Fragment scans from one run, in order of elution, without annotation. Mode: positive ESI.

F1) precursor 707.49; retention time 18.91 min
strong (>30%): 707.4935
medium (5-30%): 516.1442 434.2371 253.2815 267.1714 182.0768 167.1048 216.9738

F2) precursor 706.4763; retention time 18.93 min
strong (>30%): 223.1687 706.4861 155.1071 263.2032 482.3148 183.1386 659.7294 230.8305 133.0863
medium (5-30%): 389.6589

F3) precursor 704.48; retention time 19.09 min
strong (>30%): 133.0858 177.1119 702.5352 109.1009
medium (5-30%): 685.5055 686.5067 223.1691 167.1064 221.1379 283.1733

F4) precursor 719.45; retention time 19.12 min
strong (>30%): 719.4466
medium (5-30%): 223.1675 328.6599
weak (<5%): 130.9112 219.8662

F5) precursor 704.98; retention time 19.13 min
strong (>30%): 133.0858 223.1689 686.5106 177.1117 183.1370
medium (5-30%): 109.1011 263.2007 134.0890 504.3057 580.2354

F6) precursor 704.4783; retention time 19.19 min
strong (>30%): 133.0857 177.1116 702.5371 223.1688
medium (5-30%): 685.5055 183.1379 686.5065 503.3051 687.5087 263.2004

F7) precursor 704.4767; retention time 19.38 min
strong (>30%): 133.0857 702.5346 177.1117 685.5088 686.5118
medium (5-30%): 315.2889 221.1375 271.2629 503.3030 117.0909

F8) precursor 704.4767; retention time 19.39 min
strong (>30%): 133.0857 686.5091 177.1114
medium (5-30%): 687.5182 178.1147 134.0895 271.2613 223.1688 316.2921 117.0910

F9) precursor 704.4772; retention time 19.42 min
strong (>30%): 133.0857 177.1117 702.5345 685.5063 686.5109
medium (5-30%): 221.1378 315.2882 117.0913 271.2624 223.1687

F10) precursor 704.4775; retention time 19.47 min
strong (>30%): 133.0858 177.1117 686.5114
medium (5-30%): 687.5144 134.0892 117.0909 178.1157 221.1372 316.2930 271.2614

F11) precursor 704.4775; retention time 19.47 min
strong (>30%): 133.0858 177.1119 702.5353 685.5094
medium (5-30%): 686.5132 117.0911 315.2891 221.1381 271.2630 687.5110

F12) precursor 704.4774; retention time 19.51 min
strong (>30%): 133.0857 177.1116 702.5354 685.5104 686.5107
medium (5-30%): 221.1369 117.0907 271.2625 687.5112 503.3047

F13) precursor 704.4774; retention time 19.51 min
strong (>30%): 133.0857 686.5134 177.1122
medium (5-30%): 221.1376 134.0890 687.5144 117.0912 178.1143 316.2921 183.1381

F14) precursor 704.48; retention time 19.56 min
strong (>30%): 133.0858 177.1119 685.5085 702.5351
medium (5-30%): 686.5099 221.1377 117.0909 134.0890 687.5150 315.2884

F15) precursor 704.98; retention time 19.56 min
strong (>30%): 133.0858 177.1117 686.5112 687.5125
medium (5-30%): 134.0898 178.1156 117.0911 183.1387 316.2938 221.1380

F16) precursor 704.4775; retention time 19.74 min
strong (>30%): 133.0857 177.1117 702.5346
medium (5-30%): 685.5068 686.5133 221.1377 117.0911 315.2877 134.0891 503.3029

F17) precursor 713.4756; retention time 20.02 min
strong (>30%): 167.1064
medium (5-30%): 109.1015 168.1099 149.0959 233.1536 597.3907 598.3964 121.1008
weak (<5%): 389.2479 179.1056

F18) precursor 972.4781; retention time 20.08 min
strong (>30%): 637.3043 638.3072
medium (5-30%): 581.2415 582.2458 639.3101

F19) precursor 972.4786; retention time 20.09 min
strong (>30%): 637.3039 638.3075
medium (5-30%): 581.2419 639.3113 582.2444 659.2872
weak (<5%): 525.1813 660.2878 583.2482

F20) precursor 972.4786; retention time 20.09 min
strong (>30%): 637.3040 638.3080 581.2415
medium (5-30%): 639.3123 582.2460 659.2866
weak (<5%): 640.3145 525.1853 660.2831 583.2442

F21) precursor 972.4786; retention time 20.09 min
strong (>30%): 637.3038 659.2855 638.3062
medium (5-30%): 639.3095 582.2440 660.2905 581.2411 564.4534 583.2484
weak (<5%): 890.2922

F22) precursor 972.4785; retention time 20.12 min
strong (>30%): 637.3041 638.3074
medium (5-30%): 581.2414 639.3118 659.2861 582.2456
weak (<5%): 660.2873 525.1757 640.3088 564.4490

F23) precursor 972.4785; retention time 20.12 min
strong (>30%): 659.2853 637.3048 638.3069 660.2881
medium (5-30%): 564.4517 639.3105 581.2369 341.2649 582.2451 565.4540

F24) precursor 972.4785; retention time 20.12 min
strong (>30%): 659.2849 564.4498 660.2893 341.2646
medium (5-30%): 565.4568 637.3066 638.3163 553.0878 676.2683 453.7571

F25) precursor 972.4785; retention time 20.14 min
strong (>30%): 637.3043 638.3078
medium (5-30%): 581.2426 639.3138 582.2473
weak (<5%): 319.2823 583.2485 741.2460

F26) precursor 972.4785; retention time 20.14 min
strong (>30%): 637.3040 638.3077
medium (5-30%): 581.2417 639.3146 582.2418 659.2867
weak (<5%): 319.2839 525.1776 564.4524 638.3862

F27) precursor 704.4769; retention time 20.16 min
strong (>30%): 133.0858 177.1119 702.5355
medium (5-30%): 685.5071 686.5145 221.1376 271.2624 117.0913 315.2889 263.1996

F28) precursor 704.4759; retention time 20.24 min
strong (>30%): 133.0858 177.1119 702.5339
medium (5-30%): 685.5082 686.5125 223.1694 315.2884 263.2000 271.2622 221.1377

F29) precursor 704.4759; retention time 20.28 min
strong (>30%): 133.0857 177.1119 702.5359
medium (5-30%): 685.5084 686.5108 263.2002 183.1376 223.1695 271.2629 315.2888

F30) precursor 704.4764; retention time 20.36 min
strong (>30%): 133.0857 177.1118 702.5338
medium (5-30%): 685.5070 686.5117 271.2623 223.1694 315.2881 221.1371 117.0909

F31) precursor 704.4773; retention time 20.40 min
strong (>30%): 133.0858 177.1119
medium (5-30%): 685.5097 702.5346 686.5115 271.2632 221.1382 117.0913 503.3063 315.2889

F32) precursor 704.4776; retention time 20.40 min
strong (>30%): 133.0858 177.1117 686.5125
medium (5-30%): 504.3088 134.0892 117.0912 178.1156 223.1685 183.2106 271.2632

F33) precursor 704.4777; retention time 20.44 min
strong (>30%): 133.0858 177.1118
medium (5-30%): 702.5350 685.5060 686.5099 503.3028 183.2104 221.1376 271.2623 117.0911

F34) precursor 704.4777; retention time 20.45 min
strong (>30%): 133.0858 177.1113 686.5089
medium (5-30%): 221.1394 223.1688 300.1331 134.0889 178.1159 687.5067 183.2097

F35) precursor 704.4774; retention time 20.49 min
strong (>30%): 133.0858 177.1119 702.5322
medium (5-30%): 686.5120 685.5036 221.1376 183.2102 271.2624 503.3064 315.2881

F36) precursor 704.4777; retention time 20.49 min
strong (>30%): 133.0857 177.1119 686.5073
medium (5-30%): 300.1338 134.0889 272.1369 460.0887 687.5093 117.0907 316.2898

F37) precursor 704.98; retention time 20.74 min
strong (>30%): 133.0858 703.4387 703.2049 177.1120 630.1731 686.5111
medium (5-30%): 300.1343 631.1766 223.1682 134.0891

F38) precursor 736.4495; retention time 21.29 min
strong (>30%): 549.4871
medium (5-30%): 550.4892 223.1689 263.2001 183.1379
weak (<5%): 155.1064 343.2226 419.3187 133.1011 150.9240

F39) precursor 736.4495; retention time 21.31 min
strong (>30%): 549.4867 223.1680
medium (5-30%): 263.1996 183.1375 155.1062 343.2204 675.6985
weak (<5%): 620.0024 177.1628 280.9235

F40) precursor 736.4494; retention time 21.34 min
strong (>30%): 549.4871 223.1682
medium (5-30%): 263.2004 183.1377 155.1062 123.0799 343.2207
weak (<5%): 125.0959 135.1162 224.1735

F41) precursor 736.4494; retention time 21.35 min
strong (>30%): 549.4865 550.4926
medium (5-30%): 223.1689 183.1377 155.1064 263.1992 123.0805
weak (<5%): 267.2312 343.2232 191.1423

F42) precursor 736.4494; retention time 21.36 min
strong (>30%): 549.4879 550.4905
medium (5-30%): 223.1687 183.1376 155.1064 263.1998 343.2224
weak (<5%): 123.0805 549.5723 409.9623

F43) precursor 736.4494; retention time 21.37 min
strong (>30%): 549.4876
medium (5-30%): 223.1683 183.1377 263.1996 107.0857 123.0803 155.1063 549.4080
weak (<5%): 147.1165 343.2232

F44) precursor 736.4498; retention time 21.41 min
strong (>30%): 549.4872
medium (5-30%): 223.1686 263.1991 155.1065 343.2203 183.1376
weak (<5%): 123.0803 159.1162 344.2235 209.1526

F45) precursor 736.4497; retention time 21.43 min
strong (>30%): 549.4867 550.4901
medium (5-30%): 691.3723 183.1376 223.1686 343.2210 263.1997
weak (<5%): 693.3679 692.3709 267.2315

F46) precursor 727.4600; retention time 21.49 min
strong (>30%): 645.2959 646.3001 644.3026 647.2934 643.2980
medium (5-30%): 685.3436 223.1685 663.3028 681.4467 263.1999

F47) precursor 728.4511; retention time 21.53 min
strong (>30%): 645.2961 647.2931 646.2994
medium (5-30%): 223.1689 183.1377 648.2941 644.3065 263.1995 663.3057 123.0805

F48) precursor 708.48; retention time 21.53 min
strong (>30%): 625.3270 627.3239 626.3317 643.3410
medium (5-30%): 663.3759 628.3263 645.3393 183.1374 644.3416 223.1687

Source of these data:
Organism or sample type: Theonella swinhoei
MS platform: Q Exactive
Preparation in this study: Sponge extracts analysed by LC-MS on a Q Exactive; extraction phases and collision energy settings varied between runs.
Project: Theonella swinhoei (white chemotype)
